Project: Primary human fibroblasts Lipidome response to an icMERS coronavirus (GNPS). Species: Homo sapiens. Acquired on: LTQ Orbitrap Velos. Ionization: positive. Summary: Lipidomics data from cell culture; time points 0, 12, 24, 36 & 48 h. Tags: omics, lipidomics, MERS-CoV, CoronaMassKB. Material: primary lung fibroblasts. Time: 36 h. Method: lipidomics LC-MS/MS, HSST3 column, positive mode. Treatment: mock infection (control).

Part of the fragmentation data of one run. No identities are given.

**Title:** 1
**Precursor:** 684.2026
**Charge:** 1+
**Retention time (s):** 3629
149.0449: 33
221.0842: 36
225.0429: 32
239.0948: 23
285.0097: 23
299.0619: 19
341.0179: 52
355.0702: 55
359.0285: 100
429.0890: 29
//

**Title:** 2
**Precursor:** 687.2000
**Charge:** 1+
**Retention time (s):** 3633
149.0446: 57
221.0841: 45
342.0175: 45
343.0150: 44
356.0699: 59
357.0675: 56
359.0280: 67
360.0284: 85
361.0257: 100
362.0256: 67
//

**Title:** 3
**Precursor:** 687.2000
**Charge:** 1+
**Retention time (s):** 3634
342.0749: 9
343.0428: 11
355.1329: 10
356.1142: 13
357.1073: 16
358.1213: 9
429.1669: 37
430.1916: 62
431.1458: 100
432.1218: 73
//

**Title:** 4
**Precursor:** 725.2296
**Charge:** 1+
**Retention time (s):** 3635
361.3079: 26
364.2982: 100
365.3065: 16
627.6608: 17
665.6548: 19
666.6145: 24
669.6326: 12
681.5905: 13
706.6714: 37
707.7117: 35
//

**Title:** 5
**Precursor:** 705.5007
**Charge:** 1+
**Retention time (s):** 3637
184.0912: 2
313.3186: 6
314.3417: 4
392.3836: 37
393.3743: 18
453.3257: 4
579.4739: 100
580.4600: 4
686.7032: 5
687.7240: 7
//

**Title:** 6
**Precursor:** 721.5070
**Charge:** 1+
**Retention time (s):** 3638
184.0249: 100
185.1001: 9
579.6247: 6
580.6490: 10
606.7039: 4
663.7625: 3
665.6823: 3
702.8668: 7
703.7089: 12
704.7284: 4
//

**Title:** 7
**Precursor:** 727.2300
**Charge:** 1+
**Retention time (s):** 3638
595.7877: 32
596.8331: 48
609.8879: 48
628.7505: 16
667.6680: 18
669.6577: 18
683.6622: 100
684.7524: 43
708.7186: 54
709.8026: 64
//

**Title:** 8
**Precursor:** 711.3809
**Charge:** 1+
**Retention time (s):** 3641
319.3311: 22
337.3475: 100
340.0272: 29
342.4092: 7
580.7525: 11
590.6675: 5
655.6112: 7
665.6460: 9
692.7386: 17
694.2271: 91
//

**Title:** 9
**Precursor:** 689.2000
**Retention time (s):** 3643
344.0153: 54
357.0673: 75
358.0676: 83
361.0259: 97
362.0260: 97
363.0236: 57
431.0862: 56
432.0865: 100
433.0844: 61
434.0846: 59
//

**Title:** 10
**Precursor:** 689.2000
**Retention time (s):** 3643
343.1119: 13
344.1156: 11
357.1430: 15
358.1654: 17
430.1978: 23
431.2164: 59
432.1966: 100
433.1951: 71
434.1863: 59
633.5395: 41
//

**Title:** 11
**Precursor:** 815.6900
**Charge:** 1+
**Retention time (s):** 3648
184.0497: 100
185.0290: 22
186.0153: 5
630.7631: 4
797.0203: 1
797.8381: 23
//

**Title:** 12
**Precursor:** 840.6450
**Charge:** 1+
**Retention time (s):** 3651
184.0307: 100
185.0891: 2
340.3781: 3
655.6428: 67
714.6600: 7
742.6677: 3
781.5553: 18
782.7577: 5
793.7599: 4
822.8629: 8
//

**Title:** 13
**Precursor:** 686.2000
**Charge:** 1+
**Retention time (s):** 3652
149.0445: 49
221.0838: 49
341.0171: 47
343.0153: 47
355.0689: 54
357.0669: 62
359.0279: 97
360.0284: 51
361.0254: 100
431.0861: 49
//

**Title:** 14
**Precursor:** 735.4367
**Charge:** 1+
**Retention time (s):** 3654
184.0898: 100
185.0695: 5
322.0769: 24
361.4175: 32
379.4489: 88
394.4383: 3
593.6938: 7
594.7201: 4
716.8887: 10
718.3347: 48
//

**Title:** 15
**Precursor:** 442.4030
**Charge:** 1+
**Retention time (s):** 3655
338.4204: 97
371.4095: 100
424.4551: 73
//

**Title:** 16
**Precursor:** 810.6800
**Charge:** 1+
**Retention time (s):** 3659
124.9999: 2
146.9818: 26
184.0733: 100
207.9980: 1
467.2546: 1
605.5491: 9
626.5842: 4
627.5923: 26
751.4847: 2
751.5905: 12
//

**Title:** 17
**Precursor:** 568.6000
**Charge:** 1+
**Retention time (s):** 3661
267.3077: 30
268.3265: 34
269.3017: 5
282.3411: 5
300.3727: 100
312.3872: 2
522.6819: 3
549.7358: 6
550.7227: 21
551.6632: 4
//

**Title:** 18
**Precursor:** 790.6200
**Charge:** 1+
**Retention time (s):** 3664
184.0221: 88
185.0297: 26
186.1149: 10
526.5481: 2
605.6848: 100
606.4130: 2
649.6447: 3
747.6742: 2
771.8069: 3
772.8098: 7
//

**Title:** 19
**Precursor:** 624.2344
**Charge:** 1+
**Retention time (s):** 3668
149.0449: 48
167.0554: 16
221.0842: 100
225.0428: 86
239.0947: 67
281.0511: 23
295.1030: 46
299.0617: 41
355.0699: 10
369.1216: 16
//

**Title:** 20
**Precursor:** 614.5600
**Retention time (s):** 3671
264.2937: 29
265.3107: 18
283.2586: 30
284.2870: 28
357.1930: 11
567.6760: 12
579.7782: 13
595.7784: 97
596.7189: 100
597.6197: 25
//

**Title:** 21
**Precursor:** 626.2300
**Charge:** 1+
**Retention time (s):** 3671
149.0446: 60
221.0839: 100
222.0843: 27
223.0806: 41
225.0424: 80
227.0388: 37
239.0945: 55
241.0909: 26
295.1027: 33
299.0611: 26
//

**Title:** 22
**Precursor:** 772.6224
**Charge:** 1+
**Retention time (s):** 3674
184.0284: 100
184.8352: 3
504.4186: 9
508.4902: 2
630.8692: 4
631.6763: 54
712.7495: 4
713.6824: 4
753.8273: 3
754.7874: 12
//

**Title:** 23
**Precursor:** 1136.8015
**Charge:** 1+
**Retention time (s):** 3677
353.4214: 41
532.5510: 22
622.6569: 21
632.7301: 43
786.3284: 24
799.8066: 32
812.7922: 31
849.8849: 33
1077.0676: 23
1119.0452: 100
//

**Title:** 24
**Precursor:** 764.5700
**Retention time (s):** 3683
124.9998: 3
184.0731: 100
185.0767: 25
186.0774: 11
255.2320: 1
256.2344: 1
//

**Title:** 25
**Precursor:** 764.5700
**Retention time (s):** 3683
184.0194: 100
184.9868: 23
186.0382: 9
255.1785: 8
378.2872: 10
467.4937: 6
491.4409: 12
579.6146: 31
623.5922: 23
746.7306: 17
//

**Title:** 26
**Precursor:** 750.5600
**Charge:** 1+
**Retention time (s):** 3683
124.9998: 3
146.9814: 8
184.0729: 100
185.0765: 28
186.0772: 11
626.5835: 34
750.5684: 4
//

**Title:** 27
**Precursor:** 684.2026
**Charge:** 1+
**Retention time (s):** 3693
149.0448: 51
167.0553: 15
221.0840: 36
225.0426: 44
239.0945: 24
285.0093: 42
299.0615: 23
341.0175: 49
355.0695: 30
359.0282: 100
//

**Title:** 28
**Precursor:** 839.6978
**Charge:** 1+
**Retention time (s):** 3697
184.0374: 100
654.6688: 18
698.8514: 4
699.7941: 10
700.7926: 7
726.7970: 7
727.8147: 6
780.7423: 9
792.6187: 6
821.8372: 38
//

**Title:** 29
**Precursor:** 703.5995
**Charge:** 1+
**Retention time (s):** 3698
184.0265: 81
340.3231: 11
364.2743: 42
365.2767: 34
577.5339: 22
647.6224: 31
667.6457: 10
684.7730: 20
685.7599: 100
686.6970: 23
//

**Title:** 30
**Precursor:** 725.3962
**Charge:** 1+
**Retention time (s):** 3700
333.3616: 24
334.0522: 1
340.0263: 23
351.3882: 100
352.2077: 1
364.2969: 1
594.8059: 1
669.6930: 2
706.9254: 5
708.3743: 61
//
